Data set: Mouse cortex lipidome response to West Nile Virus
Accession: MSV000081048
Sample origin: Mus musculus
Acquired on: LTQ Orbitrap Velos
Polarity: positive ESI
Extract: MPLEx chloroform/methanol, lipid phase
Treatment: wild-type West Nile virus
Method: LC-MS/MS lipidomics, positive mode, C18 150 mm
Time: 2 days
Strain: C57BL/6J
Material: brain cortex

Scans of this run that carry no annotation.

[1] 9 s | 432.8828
50-100%	320.8710; 322.8756
4-15%	208.8659; 210.8776; 318.8880

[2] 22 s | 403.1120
50-100%	358.0017
15-50%	384.3150; 385.1936; 385.9573
4-15%	318.0053; 328.9832; 340.7794; 358.6550; 366.3002

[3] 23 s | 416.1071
50-100%	330.7885; 371.2696
15-50%	353.1167; 398.3730; 399.1840
4-15%	211.1474; 269.1208; 277.1732; 295.1959; 313.1779; 314.8703; 331.8564; 335.2076; 343.1700; 359.0979; 370.3117; 380.2231; 397.1200

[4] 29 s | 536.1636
50-100%	149.0445; 281.0504; 299.0609
15-50%	167.0551; 344.9756; 359.0275; 415.0353
4-15%	221.0836; 223.0629; 239.0932; 341.0169

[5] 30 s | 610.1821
50-100%	355.0692
15-50%	149.0446; 221.0836; 285.0088; 299.0610
4-15%	239.0944; 281.0505; 400.9826; 415.0359; 418.9952

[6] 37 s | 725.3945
50-100%	351.3648; 708.4077
15-50%	333.3847; 540.3324; 627.6008; 639.8108; 641.0673; 662.0015; 662.7717; 681.5067; 707.0127; 707.7294
4-15%	340.0114; 483.1171; 605.7913; 618.8668; 638.5889; 648.7958

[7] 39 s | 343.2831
50-100%	231.0443
15-50%	119.0527; 243.0645; 298.1126; 324.7914; 326.0840
4-15%	182.1076; 225.2261; 226.9947; 258.8486; 266.8722; 268.9966; 282.8766; 284.9013; 298.8993; 299.8877; 307.0679; 326.9044

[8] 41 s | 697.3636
50-100%	323.3432; 680.3925
15-50%	305.2365; 611.5425; 612.5756; 679.7485
4-15%	340.2517; 608.1057; 610.4490; 615.8877; 634.8470; 637.1841; 638.6765; 652.9283; 653.9622; 675.3596; 678.8129; 688.4780

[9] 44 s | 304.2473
50-100%	164.9200
15-50%	128.9533; 218.8633
4-15%	149.9403; 258.9920; 271.3164; 278.8276; 294.7578

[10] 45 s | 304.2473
50-100%	286.0813; 287.0728
15-50%	164.9346; 219.0910; 258.9033; 259.8696; 262.1028
4-15%	130.9852; 167.1805; 200.9838; 217.0956; 222.8244; 241.1928; 245.1148; 245.8964; 260.8530; 263.0505; 278.8586

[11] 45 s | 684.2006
50-100%	341.0167; 355.0689; 359.0274
15-50%	149.0445; 221.0830; 225.0423; 285.0086; 429.0865
4-15%	167.0547; 223.0633; 239.0939; 270.3354; 281.0500; 299.0610; 344.8118; 345.7026; 400.9817; 458.6732

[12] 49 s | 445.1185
50-100%	429.0720
15-50%	426.8617
4-15%	341.0023; 359.8985; 428.0564

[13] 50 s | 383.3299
50-100%	365.3598
15-50%	338.8898
4-15%	128.9781; 151.1818; 163.1931; 164.8974; 211.1836; 247.3076; 271.1121; 285.0555; 297.8679; 298.8666; 303.1822; 337.0948; 337.8870; 339.8638; 346.8040; 366.4139

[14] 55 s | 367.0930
50-100%	309.0088
15-50%	175.0880; 321.8238; 340.1216; 348.7204
4-15%	117.0928; 149.0462; 251.2432; 255.3022; 291.1800; 294.1310; 304.1762; 306.8915; 308.0802; 322.7905; 331.3308; 350.2562

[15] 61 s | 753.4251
50-100%	379.2955; 736.3076
15-50%	340.0354; 361.4454; 380.2859; 392.3699; 666.3451; 668.5295; 692.6829; 708.3776; 709.3169; 717.5143; 735.0859; 744.1188
4-15%	657.6414; 667.7103; 671.9496; 690.6622

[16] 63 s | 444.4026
50-100%	426.9371
15-50%	358.9052; 359.8212; 363.2126; 386.9631; 398.7114; 400.8571; 425.9849; 429.0696
4-15%	201.0104; 288.1884; 339.8708; 341.0924; 343.7621; 349.4241; 370.9217; 381.2433; 385.2266

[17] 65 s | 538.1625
50-100%	521.1105
15-50%	505.1164
4-15%	281.0143; 282.0422; 282.9496; 519.8959

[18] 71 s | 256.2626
50-100%	238.1682
15-50%	185.1771; 211.1031; 239.1542
4-15%	172.1104; 184.0505; 194.0242; 196.1863; 199.0309; 213.0215; 214.9688; 216.0739; 219.8724; 234.1134

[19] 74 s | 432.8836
50-100%	320.8879; 322.8802
4-15%	208.9062; 210.8752; 318.8931

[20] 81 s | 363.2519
50-100%	247.0785
15-50%	99.0747; 265.0770
4-15%	148.9779; 261.1634; 345.0476

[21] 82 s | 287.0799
50-100%	176.9627
4-15%	241.9230; 269.1458

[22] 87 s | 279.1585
50-100%	205.0373
15-50%	166.9821; 261.1497
4-15%	148.9131; 220.9579

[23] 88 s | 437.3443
50-100%	98.9840
15-50%	128.9534; 210.9493
4-15%	149.0312; 212.9462; 265.9259; 314.8623; 351.9203; 390.2786; 422.9614

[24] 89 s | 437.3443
50-100%	392.1809
15-50%	322.9518; 324.9485
4-15%	212.9649; 323.7989; 351.8400; 374.1609; 376.8495; 393.0648; 418.7674; 428.3718

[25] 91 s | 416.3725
50-100%	371.2554
15-50%	371.9318; 398.3539; 399.4860
4-15%	259.2737; 278.1670; 330.9072; 331.9438; 335.2015; 353.1021; 358.8940; 372.9403; 397.7375; 407.7621

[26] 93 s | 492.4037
50-100%	447.3299
4-15%	384.0316; 384.9657; 406.9131; 407.8182; 429.0673; 446.4951; 448.4328; 474.1756; 475.0302

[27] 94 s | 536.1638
50-100%	149.0444; 281.0502; 299.0607
15-50%	167.0551; 344.9753; 359.0277; 415.0349
4-15%	221.0833; 223.0629; 239.0926; 326.9640; 341.0163

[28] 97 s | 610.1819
50-100%	355.0689
15-50%	221.0835; 285.0092; 299.0609
4-15%	149.0444; 167.0551; 239.0946; 281.0504; 344.9758; 400.9845; 415.0341; 418.9919

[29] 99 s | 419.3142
50-100%	127.0701; 275.0885
15-50%	293.1118
4-15%	85.0511; 149.0616; 334.9674; 401.0690; 402.1298

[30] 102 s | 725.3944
50-100%	707.1935; 708.4425
15-50%	340.0962; 350.8376; 540.4041; 552.4043; 586.7776; 626.2403; 627.7081; 640.7266; 662.8676; 664.3069; 665.7262; 679.8318; 681.0452; 682.1460; 707.8226; 716.3928

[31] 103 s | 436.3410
50-100%	98.9840
15-50%	128.9530; 210.9494; 212.9468
4-15%	91.9211; 102.9581; 123.8487; 201.2482; 211.9509; 230.9577; 235.9610; 322.9113; 324.9143; 370.1122

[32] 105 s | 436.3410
50-100%	391.2216
4-15%	322.8428; 324.8089

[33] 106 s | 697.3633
50-100%	323.3945; 680.3651
15-50%	340.0831; 512.4639; 612.0074; 634.9177; 652.9690; 661.6401; 678.9277; 679.7450
4-15%	391.9522; 435.1477; 493.1613; 560.4092; 621.8809; 638.9651; 652.2621; 653.9403

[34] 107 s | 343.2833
50-100%	231.1236; 243.0300
15-50%	101.0382; 119.0159; 240.2345; 269.1408; 280.2703; 298.1904; 298.9781; 324.9351; 325.9428
4-15%	142.9531; 163.0392; 203.1206; 280.8781; 285.0844; 297.3649; 299.9235

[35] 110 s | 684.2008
50-100%	341.0158; 355.0683; 359.0272
15-50%	149.0446; 221.0827; 225.0424; 239.0940; 285.0079; 299.0602; 429.0866
4-15%	167.0180; 281.0498; 291.3113; 315.3275; 336.6913; 341.9378; 368.9810; 400.9833

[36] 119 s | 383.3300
50-100%	365.2129
15-50%	247.2830; 338.0790; 338.9595
4-15%	128.8392; 177.1235; 212.0669; 271.1486; 284.9021; 297.8780; 298.8074; 301.1976; 310.3271; 320.8498; 322.9575; 325.0195; 346.9157; 366.2934

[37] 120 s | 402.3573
50-100%	357.1716; 385.1457
15-50%	339.0970; 358.0783; 384.0856
4-15%	285.0806; 304.0742; 316.9042; 341.9370; 342.8394; 344.6698; 358.7742; 386.1130

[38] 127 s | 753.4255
50-100%	379.4630; 736.3655
15-50%	622.0762; 667.5691; 721.6317; 734.6990; 735.3873
4-15%	361.4126; 364.3169; 392.3741; 568.4740; 654.5249; 666.0955; 668.7228; 677.5658; 691.7867; 695.7263; 744.5126

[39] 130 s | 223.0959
50-100%	176.9748; 205.0221
15-50%	207.0351
4-15%	113.0371; 121.1157; 138.9631; 148.9497; 153.1606; 155.1351; 163.2066; 165.0347; 181.8926; 195.1660; 206.0594

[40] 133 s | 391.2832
50-100%	148.9537; 279.0795
15-50%	113.0337; 166.9321; 261.0114

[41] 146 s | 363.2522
50-100%	247.0672
15-50%	148.9252; 265.1302
4-15%	245.9348; 318.8518; 344.9536; 345.9398

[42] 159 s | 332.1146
50-100%	290.2474
15-50%	248.2001
4-15%	98.9844; 128.8423; 147.1007; 154.9335; 287.0788; 312.9012

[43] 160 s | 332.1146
50-100%	189.0110
15-50%	287.1053; 290.2824
4-15%	286.2776

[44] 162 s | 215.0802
50-100%	117.0807; 197.0890
15-50%	159.0535
4-15%	127.0715; 155.0885; 170.1384; 173.0254; 183.1089; 187.1078; 198.1349

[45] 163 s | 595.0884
50-100%	452.0587
4-15%	496.8698; 521.2628; 531.1158; 532.1776; 549.3019; 550.3225; 566.6127; 572.2951; 576.2395; 577.1226; 578.4017

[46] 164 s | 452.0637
50-100%	309.1145; 395.1519; 396.1524; 434.1251
15-50%	371.2672; 388.2363; 407.1924
4-15%	136.1269; 177.1604; 311.2343; 312.0682; 354.9960; 389.2991; 394.0092; 416.1573; 420.2581; 424.1509; 433.2198

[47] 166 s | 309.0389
50-100%	291.0983
15-50%	166.0127; 251.1411; 263.9486; 292.2247
4-15%	117.1242; 155.2001; 175.1863; 183.1556; 189.0040; 193.1178; 196.1185; 203.1916; 211.1609; 225.1835; 233.0822; 272.1909; 277.1266

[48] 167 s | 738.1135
50-100%	290.0392; 471.1469; 720.4451
15-50%	613.2318; 635.1328; 674.4889; 675.4110; 682.3663; 692.6421; 693.3629; 719.6426; 721.4144
4-15%	493.3013; 552.5987; 629.3544; 640.2072; 705.7932; 730.1310

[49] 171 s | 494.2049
50-100%	449.1446
15-50%	338.3761; 476.2003
4-15%	431.2874; 436.2321; 475.5706; 477.1990

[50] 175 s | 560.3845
50-100%	542.3850; 543.3051
15-50%	425.2388; 497.2931; 515.2357
4-15%	268.1683; 291.1120; 292.2224; 419.3943; 453.5523; 479.4170; 487.2398; 504.2132; 525.4224; 528.3556; 541.6660; 551.0140; 551.9089

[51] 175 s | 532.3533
50-100%	375.1709; 431.2335
15-50%	487.2959
4-15%	319.1087; 532.3531

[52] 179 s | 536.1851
50-100%	149.0443; 281.0502; 299.0607
15-50%	167.0548; 344.9748
4-15%	221.0835; 223.0625; 225.0424; 326.9636; 341.0160; 359.0273; 415.0340

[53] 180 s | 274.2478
50-100%	139.0567; 142.0695; 196.1111
15-50%	184.1328; 201.1593; 219.0583
4-15%	121.0278; 136.0838; 137.0108; 169.8733; 193.8888; 201.0442; 211.1324; 229.1085; 242.1327; 249.8950

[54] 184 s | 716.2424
50-100%	268.1251; 699.5826
15-50%	617.6929; 671.4778; 697.5029; 698.3798
4-15%	504.3019; 505.5551; 517.5878; 531.1372; 597.5383; 625.7148; 652.1517; 670.1327; 694.1821; 704.1250; 707.1785; 708.0199

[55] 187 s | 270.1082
50-100%	136.0615
15-50%	137.0649; 270.1087
4-15%	138.0680

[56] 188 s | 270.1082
50-100%	136.0482
15-50%	137.0112; 138.1704
4-15%	252.0121

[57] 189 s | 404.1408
50-100%	386.2301
15-50%	263.1115; 268.1118; 269.0691; 341.2176; 344.2574; 359.1242; 387.1764
4-15%	250.0908; 257.1797; 272.0854; 299.2531; 301.9750; 330.3649; 360.0561; 368.2985; 369.2036; 372.0747

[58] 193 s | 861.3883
50-100%	676.6169; 843.4031
15-50%	235.0783; 521.4967; 556.0201; 593.4711; 639.0130; 652.9119; 654.5665; 674.5201; 675.6812; 815.4149
4-15%	311.6859; 390.3058; 419.2963; 421.2458; 762.5323; 817.5232

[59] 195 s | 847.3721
50-100%	829.5924
15-50%	443.2394; 468.2248; 667.5168; 766.0267; 784.6190; 815.4238; 830.7169
4-15%	337.1303; 394.2379; 427.5215; 651.4401; 674.7625; 769.5319; 783.5580; 802.6226; 813.9824; 819.3588

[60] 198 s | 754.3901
50-100%	392.3260; 393.3143; 613.6555; 736.5031; 737.5001
15-50%	362.1947; 364.4423; 390.3235; 486.4188; 607.2041; 608.1874; 624.1521; 655.3693; 692.2059; 708.7086; 709.4874; 711.5994; 735.7153
